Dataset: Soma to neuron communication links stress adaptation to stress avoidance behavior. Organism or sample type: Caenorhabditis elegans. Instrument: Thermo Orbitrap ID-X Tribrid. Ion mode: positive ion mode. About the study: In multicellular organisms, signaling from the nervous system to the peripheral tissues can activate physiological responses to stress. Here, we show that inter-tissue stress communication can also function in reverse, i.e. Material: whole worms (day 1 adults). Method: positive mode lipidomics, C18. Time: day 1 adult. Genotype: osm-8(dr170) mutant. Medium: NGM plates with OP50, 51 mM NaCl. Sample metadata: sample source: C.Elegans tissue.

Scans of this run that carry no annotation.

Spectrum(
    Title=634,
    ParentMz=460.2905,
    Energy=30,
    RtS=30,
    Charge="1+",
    peaks=[(88.112, 1.00), (102.128, 0.68), (117.119, 0.46), (450.382, 0.41), (103.109, 0.39)]
)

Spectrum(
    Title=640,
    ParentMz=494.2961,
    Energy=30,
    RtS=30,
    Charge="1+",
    peaks=[(99.044, 1.00), (465.227, 0.84), (413.422, 0.78), (109.064, 0.78), (374.937, 0.73)]
)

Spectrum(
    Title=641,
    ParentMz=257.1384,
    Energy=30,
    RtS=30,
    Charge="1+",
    peaks=[(55.724, 1.00)]
)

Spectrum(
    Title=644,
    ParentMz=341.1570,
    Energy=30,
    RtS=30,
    peaks=[(341.157, 1.00), (123.042, 0.99), (209.077, 0.86), (182.071, 0.63)]
)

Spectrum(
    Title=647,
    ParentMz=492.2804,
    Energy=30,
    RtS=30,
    peaks=[(99.044, 1.00), (123.081, 0.88), (97.064, 0.78), (148.327, 0.67), (53.389, 0.61), (72.339, 0.60), (105.620, 0.59), (108.248, 0.57)]
)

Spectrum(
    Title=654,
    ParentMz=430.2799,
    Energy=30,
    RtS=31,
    peaks=[(88.112, 1.00), (123.080, 0.34), (55.977, 0.33), (198.949, 0.30)]
)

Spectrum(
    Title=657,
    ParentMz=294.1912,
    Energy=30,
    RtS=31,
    peaks=[(84.656, 1.00), (93.130, 0.80)]
)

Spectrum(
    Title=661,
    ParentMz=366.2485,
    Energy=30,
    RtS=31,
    peaks=[(337.816, 1.00), (74.334, 0.90), (299.377, 0.87), (143.359, 0.85), (53.746, 0.84), (57.354, 0.80), (239.066, 0.77), (106.204, 0.75)]
)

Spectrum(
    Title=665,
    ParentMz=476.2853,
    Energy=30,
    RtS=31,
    peaks=[(88.112, 1.00), (102.128, 0.63), (297.313, 0.59), (56.927, 0.56), (97.064, 0.52), (115.076, 0.51)]
)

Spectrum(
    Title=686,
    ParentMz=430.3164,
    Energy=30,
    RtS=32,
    peaks=[(88.112, 1.00), (59.061, 0.50), (196.143, 0.50), (418.352, 0.42)]
)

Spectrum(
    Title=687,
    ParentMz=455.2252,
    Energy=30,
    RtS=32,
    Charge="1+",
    peaks=[(455.232, 1.00), (171.892, 0.96), (177.499, 0.96), (66.411, 0.92), (247.242, 0.88), (51.460, 0.86), (72.172, 0.86), (91.709, 0.84)]
)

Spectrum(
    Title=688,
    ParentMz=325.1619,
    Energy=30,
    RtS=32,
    peaks=[(123.080, 1.00), (325.163, 0.70), (95.086, 0.57), (271.740, 0.53), (193.767, 0.52), (137.097, 0.50)]
)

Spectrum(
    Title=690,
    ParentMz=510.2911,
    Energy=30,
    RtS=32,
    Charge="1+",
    peaks=[(80.268, 1.00), (252.686, 0.95), (99.939, 0.95), (230.297, 0.88), (171.292, 0.86), (95.890, 0.84), (178.772, 0.81)]
)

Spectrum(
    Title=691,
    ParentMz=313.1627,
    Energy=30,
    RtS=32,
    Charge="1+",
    peaks=[(313.163, 1.00), (56.770, 0.61), (219.317, 0.58), (114.751, 0.58), (284.044, 0.58), (105.329, 0.56), (208.131, 0.54), (58.532, 0.53), (59.195, 0.51)]
)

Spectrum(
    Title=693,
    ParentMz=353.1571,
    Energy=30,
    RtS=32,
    peaks=[(353.154, 1.00), (123.081, 0.80), (102.104, 0.78), (233.982, 0.66)]
)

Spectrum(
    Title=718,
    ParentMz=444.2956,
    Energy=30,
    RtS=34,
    peaks=[(88.112, 1.00), (226.257, 0.62), (102.128, 0.47), (364.324, 0.47), (175.943, 0.46), (342.183, 0.46), (367.317, 0.46)]
)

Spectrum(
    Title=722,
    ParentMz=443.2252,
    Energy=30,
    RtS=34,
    peaks=[(184.484, 1.00), (292.820, 0.97), (50.872, 0.93)]
)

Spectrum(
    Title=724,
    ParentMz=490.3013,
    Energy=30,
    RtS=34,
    peaks=[(88.112, 1.00), (99.044, 0.40), (200.046, 0.38), (414.229, 0.33), (467.533, 0.33), (59.061, 0.30), (141.904, 0.29), (218.247, 0.27)]
)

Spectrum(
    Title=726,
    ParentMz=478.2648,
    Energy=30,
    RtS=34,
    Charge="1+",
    peaks=[(59.060, 1.00), (88.112, 0.85), (167.934, 0.80), (198.788, 0.67), (196.087, 0.63), (119.046, 0.60)]
)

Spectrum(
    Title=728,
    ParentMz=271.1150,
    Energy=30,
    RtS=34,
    peaks=[(113.060, 1.00), (234.921, 0.69), (160.122, 0.56), (99.892, 0.56)]
)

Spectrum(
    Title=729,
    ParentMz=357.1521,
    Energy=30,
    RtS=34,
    peaks=[(209.079, 1.00), (137.058, 0.87), (88.112, 0.75), (302.928, 0.65), (156.809, 0.63), (272.188, 0.61), (59.060, 0.56)]
)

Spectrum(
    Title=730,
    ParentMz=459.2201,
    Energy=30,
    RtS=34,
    peaks=[(59.060, 1.00), (123.043, 0.73), (376.844, 0.49), (232.141, 0.47)]
)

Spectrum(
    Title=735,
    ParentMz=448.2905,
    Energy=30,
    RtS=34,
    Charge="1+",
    peaks=[(88.112, 1.00), (97.064, 0.20), (169.086, 0.17), (123.082, 0.16)]
)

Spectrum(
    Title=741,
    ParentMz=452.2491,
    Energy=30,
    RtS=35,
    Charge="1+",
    peaks=[(57.006, 1.00), (96.873, 0.85), (208.906, 0.83)]
)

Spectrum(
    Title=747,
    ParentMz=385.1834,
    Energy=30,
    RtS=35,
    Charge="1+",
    peaks=[(97.065, 1.00), (123.042, 0.72), (88.112, 0.71), (227.927, 0.62), (109.064, 0.58), (306.196, 0.56)]
)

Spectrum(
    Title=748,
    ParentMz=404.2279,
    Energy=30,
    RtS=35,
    peaks=[(88.112, 1.00), (157.086, 0.42), (123.080, 0.39), (217.175, 0.34), (97.065, 0.31)]
)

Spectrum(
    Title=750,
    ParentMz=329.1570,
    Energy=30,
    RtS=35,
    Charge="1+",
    peaks=[(329.156, 1.00), (197.079, 0.83), (183.062, 0.83), (255.121, 0.80), (321.686, 0.60)]
)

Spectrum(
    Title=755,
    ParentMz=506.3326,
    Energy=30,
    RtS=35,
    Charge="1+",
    peaks=[(88.112, 1.00), (99.044, 0.52), (123.081, 0.37), (254.727, 0.32), (97.065, 0.30)]
)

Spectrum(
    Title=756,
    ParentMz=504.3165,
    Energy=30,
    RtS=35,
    peaks=[(88.112, 1.00), (123.080, 0.49), (59.060, 0.48), (153.132, 0.41)]
)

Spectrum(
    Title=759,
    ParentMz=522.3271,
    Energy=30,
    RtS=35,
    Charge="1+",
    peaks=[(88.112, 1.00), (89.810, 0.87), (488.405, 0.83), (68.104, 0.78), (70.431, 0.77), (207.176, 0.76), (56.243, 0.73), (95.299, 0.71), (208.284, 0.68)]
)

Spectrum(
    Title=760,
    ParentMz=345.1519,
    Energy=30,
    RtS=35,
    peaks=[(59.061, 1.00), (89.114, 0.80), (234.133, 0.75), (90.090, 0.69)]
)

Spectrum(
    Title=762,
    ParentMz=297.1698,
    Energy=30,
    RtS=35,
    peaks=[(279.232, 1.00), (124.875, 0.99), (169.087, 0.86), (53.040, 0.78)]
)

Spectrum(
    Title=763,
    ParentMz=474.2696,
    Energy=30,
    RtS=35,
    peaks=[(88.112, 1.00), (59.060, 0.42), (232.867, 0.39), (68.952, 0.36), (113.059, 0.33), (123.081, 0.30), (122.865, 0.30)]
)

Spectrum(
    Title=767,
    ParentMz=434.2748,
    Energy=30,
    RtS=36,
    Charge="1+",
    peaks=[(88.112, 1.00), (74.096, 0.60), (97.065, 0.53), (99.044, 0.42), (172.026, 0.39), (132.988, 0.38), (247.281, 0.38), (290.185, 0.37)]
)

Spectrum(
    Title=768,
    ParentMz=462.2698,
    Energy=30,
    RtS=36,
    peaks=[(88.112, 1.00), (97.064, 0.83), (74.024, 0.60), (163.982, 0.54), (123.081, 0.51), (109.064, 0.51)]
)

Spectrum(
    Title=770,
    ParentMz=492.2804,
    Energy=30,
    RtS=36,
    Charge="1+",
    peaks=[(88.112, 1.00), (99.044, 0.58), (101.060, 0.47), (419.231, 0.44), (363.171, 0.44), (139.066, 0.37), (300.813, 0.37)]
)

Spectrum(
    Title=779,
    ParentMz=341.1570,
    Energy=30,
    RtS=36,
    peaks=[(123.080, 1.00), (95.086, 0.82), (97.064, 0.68), (56.913, 0.67)]
)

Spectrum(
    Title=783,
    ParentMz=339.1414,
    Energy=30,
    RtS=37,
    peaks=[(339.137, 1.00), (51.501, 0.76), (109.102, 0.75), (51.286, 0.69), (57.310, 0.62), (109.621, 0.61), (302.806, 0.60)]
)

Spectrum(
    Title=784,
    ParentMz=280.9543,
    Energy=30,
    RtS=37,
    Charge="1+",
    peaks=[(104.992, 1.00), (137.096, 0.86), (223.095, 0.76), (135.081, 0.70), (106.984, 0.64), (175.114, 0.62)]
)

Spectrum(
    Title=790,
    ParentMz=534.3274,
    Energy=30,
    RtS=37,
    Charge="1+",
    peaks=[(88.112, 1.00), (99.044, 0.72), (123.081, 0.68), (61.018, 0.47), (113.060, 0.46), (59.060, 0.40)]
)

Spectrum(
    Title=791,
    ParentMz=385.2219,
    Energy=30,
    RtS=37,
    peaks=[(97.065, 1.00), (88.112, 0.97), (137.057, 0.79), (123.041, 0.77), (123.117, 0.60), (123.081, 0.55), (141.089, 0.47)]
)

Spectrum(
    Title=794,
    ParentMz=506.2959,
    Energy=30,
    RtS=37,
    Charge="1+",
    peaks=[(88.112, 1.00), (123.080, 0.34), (97.065, 0.24), (223.059, 0.19)]
)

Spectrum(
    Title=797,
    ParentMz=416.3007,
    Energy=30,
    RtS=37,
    peaks=[(119.085, 1.00), (120.089, 0.58), (88.112, 0.05)]
)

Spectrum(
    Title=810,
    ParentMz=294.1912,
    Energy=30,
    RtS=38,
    peaks=[(56.747, 1.00), (56.743, 0.92), (205.923, 0.84), (68.645, 0.81), (92.608, 0.79), (106.686, 0.72)]
)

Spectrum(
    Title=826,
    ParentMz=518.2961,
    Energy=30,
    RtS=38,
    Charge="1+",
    peaks=[(88.112, 1.00), (102.128, 0.82), (119.086, 0.60), (113.061, 0.47), (123.082, 0.32), (75.039, 0.32), (111.878, 0.28)]
)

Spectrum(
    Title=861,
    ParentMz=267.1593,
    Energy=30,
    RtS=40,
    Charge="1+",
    peaks=[(267.157, 1.00), (60.081, 0.91), (136.062, 0.64), (169.086, 0.52), (89.060, 0.45), (123.081, 0.44), (99.044, 0.39), (68.977, 0.39), (79.932, 0.36), (139.110, 0.35), (121.101, 0.34), (65.001, 0.32)]
)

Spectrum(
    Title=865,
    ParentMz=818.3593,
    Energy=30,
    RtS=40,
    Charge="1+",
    peaks=[(113.060, 1.00), (184.073, 0.34), (173.097, 0.15), (305.154, 0.04), (241.073, 0.03), (297.884, 0.03)]
)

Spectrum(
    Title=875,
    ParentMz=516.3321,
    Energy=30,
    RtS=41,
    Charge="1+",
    peaks=[(102.128, 1.00)]
)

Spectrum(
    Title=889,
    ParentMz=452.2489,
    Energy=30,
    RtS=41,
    peaks=[(298.203, 1.00), (60.081, 0.66), (270.966, 0.28), (329.032, 0.27), (133.086, 0.27), (299.799, 0.26), (70.890, 0.25)]
)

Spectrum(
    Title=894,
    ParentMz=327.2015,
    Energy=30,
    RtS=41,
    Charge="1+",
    peaks=[(89.059, 1.00), (60.081, 0.58), (173.108, 0.42), (133.086, 0.42), (79.885, 0.34), (268.224, 0.33)]
)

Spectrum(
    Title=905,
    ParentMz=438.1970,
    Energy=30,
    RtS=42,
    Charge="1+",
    peaks=[(438.196, 1.00), (60.081, 0.02), (266.250, 0.01), (83.968, 0.01)]
)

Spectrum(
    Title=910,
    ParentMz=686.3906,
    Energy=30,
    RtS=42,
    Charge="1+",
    peaks=[(272.186, 1.00), (184.074, 0.35), (91.975, 0.13), (606.530, 0.12), (133.900, 0.11), (293.714, 0.10), (114.155, 0.10)]
)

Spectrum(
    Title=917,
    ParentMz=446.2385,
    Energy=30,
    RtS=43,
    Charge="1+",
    peaks=[(102.091, 1.00), (102.128, 0.96), (60.081, 0.88), (446.240, 0.49), (119.085, 0.47), (167.856, 0.40), (88.112, 0.33)]
)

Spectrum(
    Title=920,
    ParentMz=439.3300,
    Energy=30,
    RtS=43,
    peaks=[(202.180, 1.00), (60.081, 0.07), (69.983, 0.06), (247.136, 0.05), (102.092, 0.05)]
)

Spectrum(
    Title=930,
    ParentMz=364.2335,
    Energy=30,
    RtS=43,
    peaks=[(60.081, 1.00), (104.992, 0.59), (168.987, 0.14), (261.754, 0.14)]
)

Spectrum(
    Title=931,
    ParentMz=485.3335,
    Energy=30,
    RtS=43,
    peaks=[(102.091, 1.00), (272.185, 0.80), (140.143, 0.50), (184.169, 0.49), (146.118, 0.45), (173.118, 0.37), (102.128, 0.37)]
)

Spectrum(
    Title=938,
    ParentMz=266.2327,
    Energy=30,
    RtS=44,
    peaks=[(60.081, 1.00), (62.982, 0.35), (102.091, 0.04), (102.894, 0.04), (128.071, 0.03)]
)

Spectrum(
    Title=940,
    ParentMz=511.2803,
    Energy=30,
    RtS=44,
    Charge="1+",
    peaks=[(97.076, 1.00), (267.062, 0.06), (154.128, 0.03), (270.219, 0.03)]
)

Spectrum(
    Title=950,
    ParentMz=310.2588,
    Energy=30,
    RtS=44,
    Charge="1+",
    peaks=[(60.081, 1.00), (179.049, 0.28), (65.919, 0.26)]
)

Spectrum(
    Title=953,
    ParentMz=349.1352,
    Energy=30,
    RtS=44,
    peaks=[(267.061, 1.00), (349.135, 0.30), (62.982, 0.17), (60.081, 0.09), (268.064, 0.05), (267.024, 0.04)]
)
